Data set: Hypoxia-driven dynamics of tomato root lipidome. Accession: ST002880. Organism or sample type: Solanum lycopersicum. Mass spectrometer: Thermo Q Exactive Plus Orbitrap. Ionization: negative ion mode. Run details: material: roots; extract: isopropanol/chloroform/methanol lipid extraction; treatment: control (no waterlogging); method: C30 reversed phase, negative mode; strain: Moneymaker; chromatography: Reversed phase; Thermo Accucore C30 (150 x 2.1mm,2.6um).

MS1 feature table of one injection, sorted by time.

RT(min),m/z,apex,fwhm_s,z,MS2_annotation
1.17,681.2980,2.0e6,6,1,
1.17,223.1700,1.5e6,6,-,
1.17,561.3440,1.5e6,6,-,
1.17,453.1589,1.4e6,6,1,
1.17,393.1015,1.3e6,6,-,
1.17,387.2868,1.3e6,6,-,
1.17,329.1525,1.2e6,6,-,
1.17,438.0989,1.1e6,6,1,
1.17,209.1179,1.1e6,6,-,
1.17,331.1764,8.1e5,8,-,
1.17,299.1500,7.1e5,6,-,
1.17,295.1553,6.3e5,13,1,C16H23O5-
1.17,201.1491,6.3e5,8,-,
1.17,255.1603,5.8e5,16,1,
1.20,239.1287,6.9e6,6,1,C13H19O4-
1.20,297.1531,3.3e6,6,-,
1.20,329.1609,2.8e6,6,1,
1.20,251.1653,2.4e6,10,1,
1.20,311.2231,2.3e6,10,-,C18H31O4-
1.20,313.1659,1.0e6,10,1,
1.20,197.8073,9.4e5,5,-,
1.20,195.8102,6.7e5,6,-,
1.20,194.0816,6.7e5,6,-,
1.22,179.1069,3.0e7,8,1,
1.22,118.9028,2.4e7,10,1,
1.22,134.8934,3.3e6,11,-,
1.22,225.1130,1.2e6,8,1,
1.22,136.8905,1.0e6,11,-,
1.22,170.8324,9.1e5,10,-,
1.22,122.8970,9.0e5,10,-,
1.22,168.8353,6.8e5,10,-,
1.28,174.9552,1.2e6,120,-,
1.28,118.9228,1.2e6,8,-,
1.28,113.9249,9.6e5,24,-,
1.30,508.1800,4.4e6,10,1,
1.30,394.1871,2.9e6,10,-,C20H28NO7-
1.30,554.1699,1.1e6,10,1,
1.30,430.1640,7.3e5,8,1,
1.36,311.1689,1.8e6,19,1,
1.38,192.9282,2.8e6,614,1,
1.41,146.9220,6.1e5,11,-,
1.44,101.9323,6.6e5,32,-,
1.54,146.9223,5.8e5,348,-,
1.62,118.9229,1.7e6,111,-,
1.65,193.9260,4.6e6,554,-,
1.65,113.9249,1.6e6,11,-,
1.65,149.9358,1.6e6,349,-,
1.65,114.9327,8.7e5,221,-,
1.68,440.1927,4.3e6,13,1,C21H30NO9-
1.70,100.9322,7.8e6,35,-,
1.70,348.2393,1.0e6,27,1,C17H34NO6-
1.76,291.2003,9.1e5,26,-,
1.78,293.1795,8.6e6,10,1,
1.78,325.1844,2.0e6,42,1,
1.78,101.9323,1.0e6,19,-,
1.78,100.9245,7.3e5,6,-,
1.78,171.1017,6.7e5,18,1,
1.81,132.9222,1.1e7,42,-,
1.84,233.1545,1.3e6,24,1,
1.86,156.9800,1.1e6,27,1,
1.89,115.9194,3.7e7,532,1,
1.89,144.9223,2.3e7,532,1,
1.89,116.9272,1.7e7,540,-,
1.89,100.9322,8.6e6,17,-,
1.89,116.9196,4.4e6,285,-,
1.89,145.9225,2.7e6,532,1,
1.89,113.9249,1.9e6,22,-,
1.89,142.9279,1.1e6,112,-,
1.89,160.9728,5.9e5,27,-,
1.92,133.9224,1.3e6,540,1,
1.92,159.9778,6.7e5,26,-,
1.94,117.9350,1.0e6,72,-,
1.94,216.8534,6.0e5,419,-,
2.24,100.9322,6.1e6,10,-,
2.26,564.3308,2.0e6,32,1,LPC 18:2; C26H50NO7P [M+HCOO]-
2.26,113.9249,1.4e6,43,-,
2.26,117.9178,9.0e5,51,-,
2.26,100.9245,6.7e5,16,-,
2.29,101.9323,8.4e5,40,-,
2.34,134.8937,6.5e5,10,-,
2.40,476.2784,2.2e6,32,1,LPE 18:2; C23H44NO7P [M-H]-
2.63,189.9204,1.9e6,249,1,
2.63,145.9301,1.2e6,335,-,
2.63,173.9253,8.3e5,122,-,
2.63,100.9245,7.2e5,21,-,
2.82,100.9245,5.8e5,6,-,
2.85,339.2000,1.2e6,45,1,C19H31O3S-
3.00,100.9245,5.9e5,14,-,
3.06,540.3309,3.8e6,31,1,
3.18,100.9322,6.1e6,12,-,
3.18,113.9249,1.4e6,47,-,
3.18,142.9279,1.0e6,134,-,
3.18,101.9323,8.7e5,79,-,
3.21,452.2785,4.9e6,27,1,
3.29,100.9322,5.5e6,9,-,
3.34,573.3904,2.9e6,33,1,
3.39,117.9178,7.9e5,57,-,
3.44,100.9322,6.1e6,22,-,
3.47,485.3380,6.5e6,14,1,
3.55,321.2107,7.6e5,14,1,
3.58,293.1761,5.8e5,41,1,C17H25O4-
3.63,219.1750,4.0e7,19,1,
3.63,554.3465,1.5e6,25,1,
3.63,134.8935,1.5e6,16,-,
3.63,265.1811,1.2e6,19,1,C16H25O3-
3.76,113.9249,1.3e6,27,-,
3.79,100.9245,6.2e5,19,-,
3.86,466.2940,1.3e6,33,1,LPE 17:0; C22H46NO7P [M-H]-
3.97,100.9322,5.4e6,19,-,
4.11,113.9249,1.4e6,16,-,
4.11,303.8986,1.3e6,222,1,
4.11,134.8934,9.4e5,40,-,
4.11,117.9177,7.9e5,36,-,
4.21,100.9245,5.9e5,14,-,
4.28,199.8504,1.6e6,216,-,
4.28,113.9249,1.3e6,20,-,
4.52,101.9323,6.1e5,11,-,
4.84,117.9350,1.0e6,172,-,
4.84,101.9323,6.8e5,15,-,
5.01,134.8935,8.9e5,26,-,
5.03,117.9178,7.4e5,24,-,
5.07,117.9350,9.9e5,4,-,
5.18,100.9246,5.9e5,24,-,
5.20,132.9222,8.2e6,44,-,
5.20,118.9229,1.7e6,263,-,
5.20,113.9249,1.5e6,62,-,
5.20,134.8934,9.1e5,10,-,
5.27,117.9350,1.2e6,34,-,
5.31,117.9177,8.9e5,14,-,
5.31,101.9323,8.8e5,30,-,
5.42,114.9327,7.7e5,176,-,
5.46,117.9177,7.7e5,9,-,
5.49,100.9245,6.3e5,12,-,
5.52,100.9322,6.9e6,49,-,
5.52,159.9778,8.2e5,29,-,
5.54,134.8934,1.2e6,25,-,
5.57,424.1562,9.0e5,22,-,
5.57,379.1584,7.3e5,21,1,
5.59,134.8937,8.5e5,13,-,
5.64,100.9245,6.3e5,9,-,
5.76,101.9323,8.4e5,39,-,
5.79,117.9350,1.1e6,20,-,
5.82,113.9249,1.3e6,24,-,
5.82,142.9279,9.1e5,22,-,
6.01,116.9197,2.5e6,6,-,
6.03,117.9178,7.3e5,28,-,
6.31,142.9279,9.1e5,23,-,
6.31,100.9245,6.1e5,57,-,
6.39,117.9350,1.2e6,41,-,
6.39,417.8759,8.9e5,203,-,
6.41,113.9249,1.2e6,27,-,
6.44,134.8934,8.8e5,34,-,
6.59,117.9177,7.7e5,14,-,
6.73,100.9322,6.1e6,16,-,
6.78,101.9323,7.3e5,57,-,
6.81,355.1584,1.3e6,19,1,
6.81,400.1560,1.2e6,19,1,
6.81,117.9350,1.1e6,21,-,
7.01,100.9322,5.8e6,28,-,
7.11,117.9350,1.1e6,21,-,
7.14,113.9249,1.3e6,17,-,
7.44,101.9323,7.9e5,12,-,
7.47,100.9322,6.2e6,53,-,
7.47,200.8583,2.0e6,487,-,
7.47,113.9249,1.4e6,40,-,
7.47,149.9358,1.1e6,51,-,
7.47,117.9178,8.2e5,41,-,
7.50,258.9008,3.7e6,425,-,
7.52,117.9350,1.4e6,31,-,
7.52,134.8934,1.0e6,15,-,
7.66,101.9323,7.7e5,20,-,
7.68,134.8934,8.8e5,17,-,
7.96,142.9279,8.1e5,89,-,
8.12,100.9245,5.8e5,18,-,
8.20,101.9323,8.5e5,62,-,
8.23,117.9178,8.0e5,34,-,
8.26,100.9322,6.8e6,40,-,
8.26,117.9350,1.4e6,38,-,
8.26,113.9249,1.4e6,21,-,
8.28,142.9279,8.9e5,99,-,
8.31,100.9246,6.1e5,35,-,
8.36,113.9249,1.3e6,33,-,
8.36,149.9358,1.1e6,65,-,
8.36,134.8934,9.3e5,11,-,
8.50,134.8935,8.9e5,25,-,
8.61,530.4064,2.2e6,8,1,
8.61,644.3840,1.0e6,8,1,
8.61,598.3941,8.0e5,8,1,
8.66,134.8937,7.8e5,6,-,
8.68,212.9104,3.1e6,206,-,
8.68,669.4589,7.5e5,9,1,
8.87,259.9007,8.2e5,417,-,
8.97,134.8935,9.2e5,21,-,
9.00,160.9729,7.8e5,188,-,
9.03,117.9350,1.4e6,73,-,
9.19,100.9322,6.6e6,27,-,
9.21,117.9178,8.6e5,54,-,
9.43,536.3723,1.5e6,11,1,
9.43,736.4928,9.4e5,10,1,C41H72NO8P [M-H]-
9.51,409.3113,4.5e6,11,1,
